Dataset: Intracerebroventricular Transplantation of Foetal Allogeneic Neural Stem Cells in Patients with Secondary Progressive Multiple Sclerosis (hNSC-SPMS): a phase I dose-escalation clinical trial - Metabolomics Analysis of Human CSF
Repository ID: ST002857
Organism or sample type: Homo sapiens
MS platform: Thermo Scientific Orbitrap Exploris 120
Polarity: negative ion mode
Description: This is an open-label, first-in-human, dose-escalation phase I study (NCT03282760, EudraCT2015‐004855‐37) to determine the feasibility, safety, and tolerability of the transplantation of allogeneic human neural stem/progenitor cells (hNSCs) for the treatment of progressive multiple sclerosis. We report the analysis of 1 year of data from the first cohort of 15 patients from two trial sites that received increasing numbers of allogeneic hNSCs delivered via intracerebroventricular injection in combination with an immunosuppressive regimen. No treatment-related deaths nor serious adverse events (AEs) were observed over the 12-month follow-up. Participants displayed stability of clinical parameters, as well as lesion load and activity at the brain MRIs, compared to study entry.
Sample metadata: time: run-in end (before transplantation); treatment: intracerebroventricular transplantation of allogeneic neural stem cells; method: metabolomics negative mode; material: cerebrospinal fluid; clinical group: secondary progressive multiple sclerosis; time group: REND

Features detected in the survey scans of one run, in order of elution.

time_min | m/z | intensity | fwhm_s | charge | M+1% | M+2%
2.25 | 379.2160 | 7.1e5 | 2 | - | - | -
2.25 | 302.9850 | 3.9e5 | 2 | - | - | -
2.25 | 528.0704 | 3.1e5 | 2 | - | - | -
2.25 | 435.0459 | 2.2e5 | 2 | - | - | -
2.26 | 173.0252 | 1.3e6 | 1 | - | - | -
2.26 | 374.0444 | 1.2e6 | 1 | - | - | -
2.26 | 360.0826 | 1.1e6 | 1 | - | - | -
2.26 | 375.0422 | 1.1e6 | 1 | - | - | -
2.26 | 317.0551 | 8.7e5 | 1 | - | - | -
2.26 | 301.0411 | 8.2e5 | 1 | - | - | -
2.26 | 225.0619 | 7.3e5 | 2 | - | - | -
2.26 | 68.9958 | 4.8e5 | 2 | - | - | -
2.26 | 929.1329 | 4.4e5 | 3 | - | - | -
2.26 | 932.1304 | 3.4e5 | 2 | - | - | -
2.26 | 441.2636 | 3.4e5 | 2 | - | - | -
2.26 | 132.8679 | 1.4e6 | 3 | - | - | -
2.26 | 433.0663 | 1.2e6 | 1 | - | - | -
2.26 | 361.0809 | 1.1e6 | 1 | - | - | -
2.26 | 343.1708 | 1.1e6 | 2 | - | - | -
2.26 | 89.0244 | 8.1e5 | 5 | - | - | -
2.26 | 312.1724 | 3.9e5 | 2 | - | - | -
2.26 | 103.0401 | 3.6e5 | 5 | - | - | -
2.26 | 931.1313 | 3.5e5 | 4 | - | - | -
2.26 | 536.3811 | 3.0e5 | 2 | - | - | -
2.27 | 509.3620 | 8.4e5 | 4 | - | - | -
2.27 | 134.8661 | 5.9e5 | 2 | - | - | -
2.27 | 432.0325 | 5.2e5 | 2 | - | - | -
2.27 | 248.0800 | 4.5e5 | 9 | - | - | -
2.27 | 511.0803 | 3.6e5 | 2 | - | - | -
2.27 | 125.9000 | 2.5e5 | 9 | - | - | -
2.27 | 253.1421 | 8.8e5 | 1 | - | - | -
2.27 | 136.8631 | 3.3e5 | 2 | - | - | -
2.27 | 930.1331 | 3.1e5 | 4 | - | - | -
2.27 | 377.2991 | 3.0e5 | 2 | - | - | -
2.28 | 301.0234 | 1.4e6 | 2 | - | - | -
2.28 | 794.5470 | 2.0e5 | 4 | 1 | 64 | -
2.28 | 256.2363 | 2.0e5 | 6 | - | - | -
2.28 | 367.1610 | 1.6e5 | 5 | - | - | -
2.28 | 453.0911 | 1.1e6 | 1 | - | - | -
2.28 | 471.0796 | 9.7e5 | 1 | - | - | -
2.28 | 507.0125 | 9.7e5 | 1 | - | - | -
2.28 | 226.9868 | 8.6e5 | 1 | - | - | -
2.28 | 479.1083 | 8.0e5 | 1 | - | - | -
2.28 | 503.0694 | 6.4e5 | 1 | - | - | -
2.28 | 432.0824 | 5.2e5 | 1 | - | - | -
2.28 | 495.0489 | 2.7e5 | 2 | - | - | -
2.28 | 311.1687 | 1.3e6 | 11 | - | - | -
2.28 | 743.1396 | 7.8e5 | 1 | 1 | 70 | -
2.28 | 509.0099 | 6.4e5 | 2 | - | - | -
2.28 | 581.1041 | 5.2e5 | 1 | - | - | -
2.28 | 493.1239 | 4.3e5 | 1 | - | - | -
2.28 | 515.1811 | 3.3e5 | 1 | - | - | -
2.28 | 575.0701 | 2.9e5 | 2 | - | - | -
2.28 | 902.5230 | 2.2e5 | 2 | - | - | -
2.28 | 403.3248 | 1.9e5 | 6 | - | - | -
2.28 | 242.0599 | 1.7e5 | 3 | - | - | -
2.28 | 876.5062 | 1.5e5 | 6 | - | - | -
2.28 | 933.1293 | 1.5e5 | 2 | - | - | -
2.29 | 523.0623 | 7.0e5 | 1 | - | - | -
2.29 | 595.1018 | 5.0e5 | 2 | 1 | 59 | -
2.29 | 282.9950 | 3.8e5 | 2 | - | - | -
2.29 | 311.0629 | 2.8e5 | 1 | - | - | -
2.29 | 417.3221 | 2.8e5 | 7 | - | - | -
2.29 | 467.2324 | 1.8e5 | 2 | - | - | -
2.29 | 147.9589 | 1.4e5 | 6 | - | - | -
2.29 | 443.1955 | 1.1e5 | 5 | - | - | -
2.29 | 305.0314 | 3.3e5 | 1 | - | - | -
2.29 | 393.1046 | 2.1e5 | 2 | - | - | -
2.29 | 745.1182 | 2.1e5 | 3 | - | - | -
2.29 | 746.1183 | 1.9e5 | 2 | - | - | -
2.29 | 255.1965 | 1.8e5 | 2 | - | - | -
2.29 | 161.9136 | 1.4e5 | 6 | - | - | -
2.30 | 463.0952 | 1.3e6 | 1 | 1 | 28 | -
2.30 | 317.0723 | 1.2e6 | 1 | - | - | -
2.30 | 357.0138 | 8.1e5 | 1 | - | - | -
2.30 | 356.0843 | 6.8e5 | 1 | - | - | -
2.30 | 301.0059 | 5.9e5 | 1 | - | - | -
2.30 | 619.2832 | 5.6e5 | 1 | - | - | -
2.30 | 526.0908 | 4.7e5 | 2 | 1 | 34 | -
2.30 | 167.0202 | 4.6e5 | 1 | - | - | -
2.30 | 242.0384 | 4.6e5 | 1 | - | - | -
2.30 | 376.0741 | 4.0e5 | 1 | - | - | -
2.30 | 367.1251 | 3.8e5 | 1 | - | - | -
2.30 | 439.1832 | 3.1e5 | 1 | - | - | -
2.30 | 89.0421 | 2.9e5 | 1 | - | - | -
2.30 | 443.1414 | 1.8e5 | 2 | - | - | -
2.30 | 340.2033 | 1.7e5 | 6 | - | - | -
2.30 | 121.0295 | 1.1e5 | 4 | - | - | -
2.30 | 116.9725 | 8.3e4 | 1 | - | - | -
2.30 | 509.1009 | 3.8e5 | 1 | - | - | -
2.30 | 525.2013 | 2.1e5 | 5 | 1 | 42 | -
2.30 | 160.0377 | 9.6e4 | 5 | - | - | -
2.30 | 66.0098 | 9.1e4 | 2 | - | - | -
2.31 | 136.8631 | 3.6e5 | 2 | - | - | -
2.31 | 955.1222 | 1.9e5 | 3 | - | - | -
2.31 | 820.6013 | 1.6e5 | 2 | - | - | -
2.31 | 512.0387 | 1.4e5 | 3 | - | - | -
2.31 | 462.1162 | 1.4e5 | 5 | - | - | -
2.31 | 366.1635 | 1.3e5 | 4 | - | - | -
2.31 | 417.2680 | 9.8e4 | 4 | - | - | -
2.31 | 134.0472 | 9.1e4 | 2 | - | - | -
2.31 | 237.1497 | 8.1e4 | 2 | - | - | -
2.31 | 463.0590 | 1.0e6 | 3 | 1 | 34 | 18
2.31 | 271.2279 | 6.6e5 | 2 | - | - | -
2.31 | 662.0562 | 2.9e5 | 1 | - | - | -
2.31 | 821.5672 | 1.8e5 | 4 | - | - | -
2.31 | 372.2940 | 8.0e4 | 3 | - | - | -
2.31 | 579.3573 | 6.9e4 | 4 | - | - | -
2.32 | 595.1195 | 9.3e5 | 3 | 1 | 55 | 22
2.32 | 593.1225 | 7.0e5 | 2 | 1 | 44 | -
2.32 | 391.0196 | 2.3e5 | 2 | - | - | -
2.32 | 392.3172 | 1.7e5 | 6 | - | - | -
2.32 | 284.2677 | 1.3e5 | 5 | - | - | -
2.32 | 805.5794 | 1.1e5 | 2 | - | - | -
2.32 | 582.1043 | 1.0e5 | 2 | - | - | -
2.32 | 418.3254 | 9.7e4 | 2 | - | - | -
2.32 | 747.1167 | 8.9e4 | 4 | - | - | -
2.32 | 729.1416 | 9.6e5 | 3 | 1 | 57 | 39
2.32 | 376.0408 | 9.6e5 | 1 | - | - | -
2.32 | 265.1479 | 5.1e5 | 7 | - | - | -
2.32 | 269.2122 | 4.9e5 | 2 | - | - | -
2.32 | 372.0648 | 4.2e5 | 1 | - | - | -
2.32 | 377.0389 | 3.8e5 | 1 | - | - | -
2.32 | 99.9257 | 2.4e5 | 7 | - | - | -
2.32 | 715.1258 | 2.4e5 | 3 | - | - | -
2.32 | 315.0579 | 1.9e5 | 3 | - | - | -
2.32 | 405.3043 | 1.6e5 | 6 | - | - | -
2.32 | 248.5817 | 1.5e5 | 6 | - | - | -
2.32 | 817.1578 | 1.4e5 | 6 | - | - | -
2.32 | 277.0334 | 1.4e5 | 4 | - | - | -
2.32 | 309.1743 | 1.3e5 | 3 | - | - | -
2.32 | 381.1954 | 1.1e5 | 4 | - | - | -
2.32 | 594.3754 | 1.0e5 | 4 | - | - | -
2.32 | 793.1676 | 1.0e5 | 4 | - | - | -
2.32 | 420.1527 | 8.3e4 | 5 | - | - | -
2.32 | 466.3101 | 8.3e4 | 4 | - | - | -
2.32 | 397.2543 | 7.2e4 | 2 | - | - | -
2.32 | 669.1206 | 9.6e5 | 2 | 1 | 52 | 36
2.32 | 707.0942 | 4.9e5 | 3 | 1 | 43 | 27
2.32 | 705.0971 | 4.4e5 | 3 | - | - | -
2.32 | 706.0973 | 3.7e5 | 3 | - | - | -
2.32 | 377.3000 | 2.5e5 | 3 | - | - | -
2.32 | 944.1847 | 2.5e5 | 4 | - | - | -
2.32 | 672.1185 | 2.4e5 | 2 | - | - | -
2.32 | 418.3443 | 2.3e5 | 3 | - | - | -
2.32 | 427.1823 | 1.6e5 | 3 | - | - | -
2.32 | 581.0494 | 1.4e5 | 4 | - | - | -
2.32 | 366.1678 | 1.4e5 | 3 | - | - | -
2.32 | 701.5940 | 1.4e5 | 5 | - | - | -
2.32 | 243.0534 | 1.3e5 | 2 | - | - | -
2.32 | 795.1659 | 1.1e5 | 3 | - | - | -
2.32 | 717.1239 | 1.1e5 | 3 | - | - | -
2.32 | 844.5634 | 9.4e4 | 4 | - | - | -
2.33 | 499.0721 | 1.3e6 | 2 | - | - | -
2.33 | 501.0688 | 8.1e5 | 1 | - | - | -
2.33 | 445.0847 | 8.0e5 | 2 | - | - | -
2.33 | 526.0909 | 4.6e5 | 1 | 1 | 33 | -
2.33 | 945.1830 | 3.5e5 | 4 | 1 | 71 | 44
2.33 | 221.1547 | 3.3e5 | 2 | - | - | -
2.33 | 166.9937 | 2.7e5 | 18 | - | - | -
2.33 | 358.9933 | 1.5e5 | 5 | - | - | -
2.33 | 307.2003 | 1.0e5 | 3 | - | - | -
2.33 | 255.0878 | 9.2e4 | 4 | - | - | -
2.33 | 421.2991 | 8.5e4 | 2 | - | - | -
2.33 | 366.2224 | 1.0e6 | 7 | 1 | 15 | -
2.33 | 333.1381 | 3.0e5 | 1 | - | - | -
2.33 | 197.1547 | 2.3e5 | 2 | - | - | -
2.33 | 732.1165 | 1.7e5 | 2 | - | - | -
2.33 | 393.1591 | 1.2e5 | 1 | - | - | -
2.33 | 405.2858 | 9.8e4 | 2 | - | - | -
2.33 | 465.0382 | 9.1e4 | 1 | - | - | -
2.33 | 450.2968 | 9.1e4 | 5 | - | - | -
2.33 | 527.2536 | 8.5e4 | 3 | - | - | -
2.33 | 404.2921 | 8.3e4 | 2 | - | - | -
2.33 | 539.3261 | 7.3e4 | 3 | - | - | -
2.34 | 132.8679 | 1.5e6 | 24 | - | - | -
2.34 | 134.8648 | 8.0e5 | 34 | - | - | -
2.34 | 339.1999 | 5.4e5 | 9 | - | - | -
2.34 | 136.8632 | 3.6e5 | 4 | - | - | -
2.34 | 943.1844 | 3.4e5 | 5 | - | - | -
2.34 | 355.2490 | 2.2e5 | 1 | - | - | -
2.34 | 236.0962 | 2.0e5 | 10 | - | - | -
2.34 | 491.3594 | 1.9e5 | 3 | - | - | -
2.34 | 329.2883 | 1.6e5 | 5 | - | - | -
2.34 | 383.1748 | 1.6e5 | 4 | - | - | -
2.34 | 391.2889 | 1.6e5 | 5 | - | - | -
2.34 | 525.0411 | 1.3e5 | 4 | - | - | -
2.34 | 149.0609 | 9.6e4 | 4 | - | - | -
2.34 | 485.0200 | 1.2e6 | 1 | 1 | 23 | 47
2.34 | 333.2284 | 8.4e5 | 1 | - | - | -
2.34 | 509.0645 | 7.4e5 | 1 | - | - | -
2.34 | 123.9021 | 5.6e5 | 36 | - | - | -
2.34 | 489.0134 | 1.4e5 | 2 | - | - | -
2.34 | 443.2591 | 7.5e4 | 4 | - | - | -
2.34 | 199.0072 | 6.7e4 | 2 | - | - | -
2.35 | 507.0308 | 8.1e5 | 1 | 1 | 23 | -
2.35 | 436.0409 | 5.7e5 | 1 | - | - | -
2.35 | 357.0136 | 4.6e5 | 4 | 1 | 37 | -
2.35 | 377.0388 | 3.8e5 | 1 | - | - | -
2.35 | 94.9808 | 1.5e5 | 8 | - | - | -
2.35 | 659.0268 | 1.1e5 | 4 | - | - | -
2.35 | 926.5220 | 6.6e4 | 2 | - | - | -
2.35 | 376.0408 | 9.1e5 | 1 | - | - | -
2.35 | 413.0155 | 5.9e5 | 2 | - | - | -
2.35 | 437.1276 | 2.9e5 | 2 | - | - | -
2.35 | 455.0483 | 1.3e5 | 1 | - | - | -
2.35 | 452.0724 | 1.2e5 | 1 | - | - | -
2.35 | 135.0425 | 1.1e5 | 4 | - | - | -
2.35 | 970.2031 | 8.3e4 | 2 | - | - | -
2.35 | 474.3883 | 6.9e4 | 4 | - | - | -
2.36 | 441.0655 | 2.9e5 | 2 | - | - | -
2.36 | 804.1067 | 2.8e5 | 7 | - | - | -
2.36 | 651.0862 | 1.3e5 | 1 | - | - | -
2.36 | 393.2960 | 1.0e5 | 2 | - | - | -
2.36 | 112.9551 | 9.3e4 | 4 | - | - | -
2.36 | 313.1645 | 8.4e4 | 2 | - | - | -
2.36 | 435.0092 | 7.8e4 | 2 | - | - | -
2.36 | 142.0203 | 7.5e4 | 2 | - | - | -
2.36 | 956.1511 | 7.2e4 | 4 | - | - | -
2.36 | 389.0402 | 5.5e5 | 2 | 1 | 36 | 19
2.36 | 515.4501 | 5.3e5 | 2 | 1 | 39 | -
2.36 | 515.0671 | 4.4e5 | 1 | 1 | 40 | 53
2.36 | 669.1749 | 2.2e5 | 4 | - | - | -
2.36 | 804.1602 | 1.8e5 | 2 | 1 | 71 | -
2.36 | 789.1442 | 1.6e5 | 2 | 1 | 69 | 55
2.36 | 391.1254 | 1.1e5 | 3 | - | - | -
2.36 | 237.0441 | 1.1e5 | 1 | - | - | -
2.36 | 806.1051 | 1.0e5 | 2 | - | - | -
2.36 | 957.1518 | 9.8e4 | 3 | - | - | -
2.36 | 818.1588 | 9.6e4 | 4 | - | - | -
2.36 | 542.0861 | 9.0e4 | 1 | - | - | -
2.36 | 563.2486 | 8.1e4 | 2 | - | - | -
2.36 | 285.0832 | 8.0e4 | 2 | - | - | -
2.36 | 224.8036 | 7.5e4 | 2 | - | - | -
2.37 | 806.1347 | 4.7e5 | 2 | 1 | 71 | 59
2.37 | 327.0942 | 2.4e5 | 1 | - | - | -
2.37 | 803.1605 | 1.9e5 | 2 | - | - | -
2.37 | 512.3616 | 1.6e5 | 6 | - | - | -
2.37 | 116.9724 | 1.4e5 | 2 | - | - | -
2.37 | 160.9375 | 1.3e5 | 4 | - | - | -
2.37 | 401.1406 | 1.1e5 | 4 | - | - | -
2.37 | 485.2713 | 1.1e5 | 4 | - | - | -
2.37 | 506.0517 | 1.0e5 | 5 | - | - | -
2.37 | 257.2122 | 8.8e4 | 1 | - | - | -
2.37 | 823.1153 | 8.1e4 | 1 | - | - | -
2.37 | 499.0896 | 7.2e4 | 3 | - | - | -
2.37 | 647.1277 | 5.1e5 | 3 | 1 | 43 | 23
2.37 | 559.0388 | 4.9e5 | 1 | 1 | 49 | 59
2.37 | 82.9541 | 2.7e5 | 11 | - | - | -
2.37 | 297.2435 | 2.2e5 | 4 | - | - | -
2.37 | 468.9885 | 1.5e5 | 1 | - | - | -
2.37 | 434.0113 | 1.2e5 | 2 | - | - | -
2.37 | 66.0098 | 9.8e4 | 2 | - | - | -
2.37 | 126.9359 | 9.0e4 | 4 | - | - | -
2.37 | 670.1758 | 1.6e5 | 1 | 1 | 47 | -
2.37 | 114.9493 | 1.1e5 | 5 | - | - | -
2.38 | 519.1037 | 1.2e6 | 2 | 1 | 43 | 27
2.38 | 599.0603 | 7.7e5 | 1 | 1 | 41 | -
2.38 | 635.0370 | 6.7e5 | 1 | - | - | -
2.38 | 637.0339 | 4.7e5 | 1 | - | - | -
2.38 | 201.9575 | 1.1e5 | 4 | - | - | -
2.38 | 509.0100 | 7.1e4 | 2 | - | - | -
2.38 | 409.2725 | 1.3e6 | 1 | - | - | -
2.38 | 645.1304 | 6.7e5 | 3 | 1 | 59 | -
2.38 | 439.0689 | 5.7e5 | 3 | 1 | 16 | -
2.38 | 419.3017 | 5.4e5 | 1 | - | - | -
2.38 | 411.2696 | 3.6e5 | 2 | - | - | -
2.38 | 672.1493 | 2.3e5 | 2 | - | - | -
2.38 | 408.2687 | 1.6e5 | 1 | - | - | -
2.38 | 585.5283 | 1.4e5 | 5 | 1 | 56 | -
2.39 | 595.1018 | 8.6e5 | 2 | 1 | 54 | -
2.39 | 89.0244 | 6.4e5 | 8 | - | - | -
2.39 | 300.0257 | 4.8e5 | 4 | - | - | -
2.39 | 282.9951 | 3.8e5 | 2 | - | - | -
2.39 | 101.0244 | 3.2e5 | 2 | - | - | -
2.39 | 444.2449 | 2.7e5 | 8 | - | - | -
2.39 | 326.1878 | 2.6e5 | 6 | - | - | -
2.39 | 509.2611 | 2.4e5 | 4 | - | - | -
2.39 | 426.1870 | 2.4e5 | 2 | - | - | -
2.39 | 389.0938 | 1.1e6 | 1 | 1 | 19 | -
2.39 | 450.0929 | 1.0e6 | 1 | 1 | 36 | -
2.39 | 247.0439 | 8.4e5 | 1 | - | - | -
2.39 | 169.0343 | 6.7e5 | 1 | - | - | -
2.39 | 136.8631 | 3.8e5 | 2 | - | - | -
2.39 | 150.9888 | 3.8e5 | 2 | - | - | -
2.39 | 359.0476 | 3.4e5 | 1 | - | - | -
2.39 | 649.0890 | 3.1e5 | 1 | - | - | -
2.39 | 477.1286 | 2.8e5 | 1 | - | - | -
2.39 | 167.0201 | 2.6e5 | 2 | - | - | -
2.39 | 611.3831 | 2.6e5 | 2 | - | - | -
2.39 | 441.2629 | 2.4e5 | 3 | - | - | -
2.39 | 135.9710 | 2.3e5 | 2 | - | - | -
2.39 | 721.1278 | 2.1e5 | 1 | - | - | -
2.39 | 293.1794 | 2.0e5 | 2 | - | - | -
2.39 | 103.0037 | 1.6e5 | 3 | - | - | -
2.39 | 159.0663 | 1.4e5 | 3 | - | - | -
2.39 | 446.2421 | 1.2e5 | 2 | - | - | -
2.40 | 125.9000 | 2.3e5 | 8 | - | - | -
2.40 | 74.9900 | 2.3e5 | 4 | - | - | -
2.40 | 117.0196 | 2.1e5 | 2 | - | - | -
2.40 | 823.1151 | 1.9e5 | 5 | - | - | -
2.40 | 75.0090 | 1.2e5 | 2 | - | - | -
2.40 | 497.0928 | 1.2e5 | 6 | - | - | -
2.40 | 407.2569 | 1.4e6 | 1 | - | - | -
2.40 | 417.2859 | 7.3e5 | 1 | - | - | -
2.40 | 118.9328 | 6.9e5 | 24 | - | - | -
2.40 | 155.0018 | 3.6e5 | 10 | - | - | -
2.40 | 597.0991 | 3.3e5 | 2 | - | - | -
2.40 | 409.2541 | 3.0e5 | 2 | - | - | -
2.40 | 112.9881 | 3.0e5 | 3 | - | - | -
2.40 | 217.8540 | 1.5e5 | 4 | - | - | -
2.40 | 507.0853 | 1.5e5 | 4 | - | - | -
2.41 | 366.2222 | 4.3e5 | 2 | - | - | -
2.41 | 858.0933 | 1.4e5 | 1 | - | - | -
2.41 | 523.1163 | 1.4e6 | 1 | - | - | -
2.41 | 503.0653 | 1.4e6 | 1 | - | - | -
2.41 | 302.0050 | 1.1e6 | 1 | - | - | -
2.41 | 445.0846 | 1.1e6 | 1 | - | - | -
2.41 | 389.2924 | 4.4e5 | 1 | - | - | -
2.41 | 136.8630 | 2.9e5 | 2 | - | - | -
2.41 | 419.0507 | 1.5e5 | 1 | - | - | -
2.41 | 269.2122 | 2.0e5 | 2 | - | - | -
2.42 | 437.0250 | 1.2e6 | 1 | - | - | -
2.42 | 581.1040 | 1.1e6 | 1 | 1 | 46 | 47
2.42 | 539.0934 | 1.1e6 | 1 | 1 | 40 | -
2.42 | 495.0489 | 5.7e5 | 2 | 1 | 25 | -
2.42 | 531.0464 | 5.3e5 | 1 | - | - | -
2.42 | 305.9637 | 3.7e5 | 2 | - | - | -
2.42 | 525.0770 | 3.5e5 | 2 | - | - | -
2.42 | 232.9246 | 3.2e5 | 2 | - | - | -
2.42 | 118.9183 | 2.7e5 | 16 | - | - | -
2.42 | 467.0536 | 2.4e5 | 2 | - | - | -
2.42 | 92.0216 | 6.7e5 | 2 | - | - | -
2.42 | 662.0559 | 4.7e5 | 1 | 1 | 52 | -
2.42 | 387.0607 | 4.1e5 | 1 | - | - | -
2.42 | 821.1163 | 2.6e5 | 5 | - | - | -
2.42 | 629.1248 | 2.4e5 | 1 | - | - | -
2.43 | 321.0625 | 1.6e5 | 3 | - | - | -
2.43 | 146.0346 | 8.2e4 | 2 | - | - | -
2.43 | 136.8631 | 3.0e5 | 2 | - | - | -
2.43 | 583.0287 | 3.0e5 | 4 | - | - | -
2.43 | 465.3074 | 2.3e5 | 12 | - | - | -
2.43 | 275.0545 | 1.8e5 | 4 | - | - | -
2.43 | 389.0765 | 1.5e5 | 2 | - | - | -
2.44 | 743.1936 | 1.4e6 | 3 | 1 | 68 | 40
2.44 | 92.0216 | 1.1e6 | 2 | - | - | -
2.44 | 74.9908 | 8.9e5 | 4 | - | - | -
2.44 | 317.0723 | 8.6e5 | 3 | - | - | -
2.44 | 409.2727 | 8.3e5 | 1 | - | - | -
2.44 | 505.0515 | 7.9e5 | 1 | 1 | 45 | -
2.44 | 655.0680 | 5.2e5 | 1 | 1 | 46 | -
2.44 | 781.0950 | 5.0e5 | 2 | - | - | -
2.44 | 93.0013 | 4.5e5 | 2 | - | - | -
2.44 | 726.1786 | 3.0e5 | 3 | - | - | -
2.44 | 785.0536 | 2.2e5 | 2 | - | - | -
2.44 | 787.0523 | 2.1e5 | 2 | - | - | -
2.44 | 423.3062 | 2.1e5 | 2 | - | - | -
2.44 | 359.0839 | 2.0e5 | 4 | - | - | -
2.44 | 66.0098 | 1.4e5 | 4 | - | - | -
2.44 | 728.1754 | 1.4e5 | 3 | - | - | -
2.44 | 745.1182 | 9.8e5 | 2 | 1 | 55 | 44
2.44 | 300.0256 | 8.4e5 | 1 | - | - | -
2.44 | 574.0910 | 6.2e5 | 2 | - | - | -
2.44 | 241.0390 | 5.9e5 | 3 | - | - | -
2.44 | 167.0397 | 5.5e5 | 2 | - | - | -
2.44 | 782.0956 | 5.0e5 | 2 | 1 | 75 | 55
2.44 | 316.0571 | 4.0e5 | 1 | - | - | -
2.44 | 243.0532 | 2.8e5 | 2 | - | - | -
2.44 | 773.2039 | 2.7e5 | 1 | 1 | 51 | -
2.44 | 408.2605 | 2.7e5 | 2 | - | - | -
2.44 | 653.0865 | 2.2e5 | 2 | - | - | -
2.44 | 617.4823 | 2.0e5 | 5 | - | - | -
2.44 | 168.0447 | 1.7e5 | 2 | - | - | -
2.44 | 817.1580 | 1.7e5 | 4 | - | - | -
2.44 | 611.3295 | 1.6e5 | 2 | - | - | -
2.44 | 953.1226 | 1.6e5 | 4 | 1 | 81 | -
2.45 | 585.0989 | 1.2e6 | 1 | 1 | 50 | -
2.45 | 573.0909 | 9.8e5 | 2 | - | - | -
2.45 | 539.0936 | 6.2e5 | 1 | - | - | -
2.45 | 601.1113 | 3.6e5 | 1 | - | - | -
2.45 | 125.9003 | 1.7e5 | 6 | - | - | -
2.45 | 819.1367 | 1.2e5 | 2 | - | - | -
2.45 | 483.0409 | 3.8e5 | 1 | - | - | -
2.45 | 421.3090 | 3.6e5 | 3 | - | - | -
2.45 | 117.9327 | 1.5e5 | 2 | - | - | -
2.46 | 433.0664 | 1.3e6 | 1 | - | - | -
2.46 | 523.0622 | 1.1e6 | 1 | - | - | -
2.46 | 150.0092 | 1.0e6 | 1 | - | - | -
2.46 | 445.3535 | 1.0e6 | 3 | 1 | 27 | -
2.46 | 523.1165 | 9.7e5 | 1 | 1 | 29 | -
2.46 | 228.9661 | 6.7e5 | 1 | - | - | -
2.46 | 509.1007 | 6.5e5 | 1 | - | - | -
2.46 | 302.0050 | 5.9e5 | 1 | - | - | -
2.46 | 445.0847 | 5.7e5 | 1 | 1 | 44 | -
2.46 | 503.0659 | 5.4e5 | 1 | - | - | -
2.46 | 585.5282 | 1.9e5 | 3 | - | - | -
2.46 | 135.8948 | 1.3e5 | 8 | - | - | -
2.46 | 657.0658 | 1.2e5 | 2 | - | - | -
2.46 | 521.1372 | 1.1e5 | 8 | - | - | -
2.46 | 731.0667 | 1.1e6 | 5 | 1 | 68 | 48
